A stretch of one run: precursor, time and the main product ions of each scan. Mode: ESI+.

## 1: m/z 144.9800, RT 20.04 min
62.929 / 162, 103.956 / 103, 121.966 / 1000, 144.982 / 43

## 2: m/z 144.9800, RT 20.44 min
62.929 / 153, 103.956 / 105, 121.966 / 1000, 144.982 / 41

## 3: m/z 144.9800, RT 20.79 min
62.929 / 161, 103.956 / 103, 121.966 / 1000, 144.982 / 43

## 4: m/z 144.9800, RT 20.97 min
62.929 / 166, 103.956 / 114, 121.966 / 1000

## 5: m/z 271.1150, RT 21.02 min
60.890 / 24, 108.917 / 24, 124.088 / 28, 135.003 / 212, 225.111 / 46, 230.140 / 38, 271.115 / 1000

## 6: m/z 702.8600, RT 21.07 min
90.977 / 486, 97.011 / 41, 136.081 / 58, 158.964 / 549, 209.907 / 45, 226.952 / 1000, 362.931 / 128, 366.019 / 42, 539.165 / 47, 633.433 / 44, 657.487 / 42

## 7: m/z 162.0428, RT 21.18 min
62.070 / 81, 69.898 / 75, 90.976 / 363, 118.064 / 82, 121.016 / 860, 122.071 / 123, 122.084 / 136, 139.027 / 1000, 149.001 / 99, 162.043 / 863

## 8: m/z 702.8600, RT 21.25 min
90.977 / 575, 158.964 / 629, 226.952 / 1000, 227.201 / 47, 362.926 / 80, 480.404 / 48

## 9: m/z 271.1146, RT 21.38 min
64.978 / 35, 97.929 / 29, 124.087 / 39, 135.003 / 320, 225.111 / 45, 230.140 / 51, 271.115 / 1000

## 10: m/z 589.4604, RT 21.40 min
59.061 / 1000

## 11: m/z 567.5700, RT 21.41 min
59.050 / 41, 90.977 / 735, 158.964 / 787, 226.952 / 1000, 281.295 / 256, 282.276 / 694, 283.282 / 680, 284.285 / 126, 299.305 / 215, 300.307 / 162, 309.325 / 161, 310.310 / 370, 310.335 / 94, 311.312 / 792, 312.317 / 93, 328.341 / 135

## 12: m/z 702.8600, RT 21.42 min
90.977 / 502, 158.964 / 510, 226.952 / 1000, 362.926 / 159

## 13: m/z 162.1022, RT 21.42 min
89.024 / 24, 90.977 / 169, 95.908 / 24, 121.016 / 259, 122.072 / 36, 139.027 / 251, 162.102 / 1000

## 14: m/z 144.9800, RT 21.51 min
62.929 / 168, 103.956 / 111, 121.966 / 1000

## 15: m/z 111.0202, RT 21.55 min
70.066 / 246, 88.004 / 1000, 89.002 / 206, 97.010 / 516, 98.007 / 102

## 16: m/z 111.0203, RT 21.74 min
69.045 / 42, 70.065 / 289, 88.004 / 1000, 89.002 / 224, 97.010 / 581, 98.007 / 131

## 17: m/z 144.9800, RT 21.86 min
62.929 / 164, 103.956 / 112, 121.966 / 1000

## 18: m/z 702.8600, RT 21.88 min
90.977 / 451, 158.964 / 589, 226.952 / 1000, 362.932 / 42

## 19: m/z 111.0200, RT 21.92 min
70.065 / 331, 88.004 / 1000, 89.002 / 230, 97.010 / 583, 98.007 / 132

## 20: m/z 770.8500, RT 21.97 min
90.977 / 487, 158.964 / 659, 184.015 / 48, 226.952 / 1000, 271.298 / 59, 329.081 / 47, 329.740 / 53, 362.925 / 107

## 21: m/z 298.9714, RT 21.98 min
90.977 / 271, 162.998 / 1000

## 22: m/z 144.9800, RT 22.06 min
62.929 / 160, 103.956 / 108, 121.966 / 1000, 144.982 / 41

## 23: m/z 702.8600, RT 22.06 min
90.977 / 524, 158.964 / 562, 226.952 / 1000, 294.939 / 54, 362.924 / 119

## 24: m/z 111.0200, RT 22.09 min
70.065 / 388, 88.004 / 1000, 89.002 / 239, 97.010 / 540, 98.007 / 121

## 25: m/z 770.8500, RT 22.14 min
90.977 / 361, 158.964 / 590, 226.952 / 1000, 258.210 / 41, 260.113 / 42, 282.862 / 49, 362.926 / 87, 438.940 / 41, 641.341 / 48

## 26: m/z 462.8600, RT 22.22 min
74.048 / 43, 90.977 / 1000, 102.138 / 52, 131.909 / 47, 158.964 / 517, 183.165 / 48, 212.223 / 53, 226.952 / 239, 327.931 / 47, 412.964 / 50, 430.326 / 51

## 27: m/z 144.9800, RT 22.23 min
62.929 / 173, 103.956 / 114, 121.966 / 1000

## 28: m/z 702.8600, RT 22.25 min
90.977 / 571, 158.964 / 632, 226.952 / 1000, 362.925 / 77

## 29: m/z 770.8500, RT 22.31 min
90.977 / 392, 158.964 / 452, 226.951 / 1000, 226.971 / 44, 362.926 / 55

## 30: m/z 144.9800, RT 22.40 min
62.929 / 163, 103.956 / 112, 121.966 / 1000

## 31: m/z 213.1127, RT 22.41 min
60.045 / 17, 93.989 / 16, 94.065 / 19, 102.871 / 15, 190.786 / 17, 213.113 / 1000

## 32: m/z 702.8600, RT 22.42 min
90.977 / 555, 158.964 / 645, 226.952 / 1000, 362.928 / 147

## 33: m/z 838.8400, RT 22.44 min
90.977 / 362, 154.122 / 46, 158.964 / 570, 164.926 / 51, 226.952 / 1000, 245.880 / 49, 362.927 / 194, 460.152 / 54

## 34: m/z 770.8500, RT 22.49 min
90.977 / 476, 158.964 / 591, 226.952 / 1000, 294.937 / 47, 362.925 / 141

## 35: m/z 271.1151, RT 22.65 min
64.978 / 39, 83.012 / 30, 135.003 / 281, 162.998 / 33, 271.115 / 1000

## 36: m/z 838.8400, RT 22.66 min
90.977 / 499, 158.964 / 578, 226.952 / 1000, 294.942 / 49, 307.788 / 50, 362.928 / 209, 404.705 / 50, 430.917 / 60

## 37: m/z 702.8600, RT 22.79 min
90.977 / 552, 158.964 / 530, 226.952 / 1000, 362.928 / 136

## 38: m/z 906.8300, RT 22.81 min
90.977 / 444, 158.964 / 583, 167.983 / 58, 177.128 / 56, 186.875 / 55, 226.951 / 1000, 362.925 / 240, 430.915 / 97

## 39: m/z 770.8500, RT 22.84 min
90.977 / 553, 158.964 / 585, 226.952 / 1000, 362.928 / 178

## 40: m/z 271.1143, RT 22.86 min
59.002 / 28, 64.982 / 29, 124.088 / 33, 135.003 / 351, 210.025 / 31, 230.142 / 46, 271.115 / 1000

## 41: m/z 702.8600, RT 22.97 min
90.977 / 508, 158.964 / 637, 226.952 / 1000, 294.940 / 80, 362.927 / 144

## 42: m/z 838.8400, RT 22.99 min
61.023 / 40, 63.883 / 43, 90.977 / 423, 158.964 / 479, 197.230 / 50, 226.952 / 1000, 338.343 / 47, 362.926 / 282, 430.914 / 95, 802.694 / 60, 834.290 / 52

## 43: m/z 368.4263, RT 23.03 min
64.085 / 20, 70.889 / 24, 87.949 / 25, 90.977 / 42, 164.000 / 31, 186.138 / 32, 368.426 / 1000

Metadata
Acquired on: Q-Exactive plus
Study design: Standard mixtures (NIH and NIST sets) were measured at several concentrations with different Q-Exactive LC-MS settings to develop the MassFuser tool. Blanks and a QC mix are included.
Run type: standard
Material: NIH standard mixture
Method: MS1 resolution 17K, TOP4
Dose: concentration level 1
Data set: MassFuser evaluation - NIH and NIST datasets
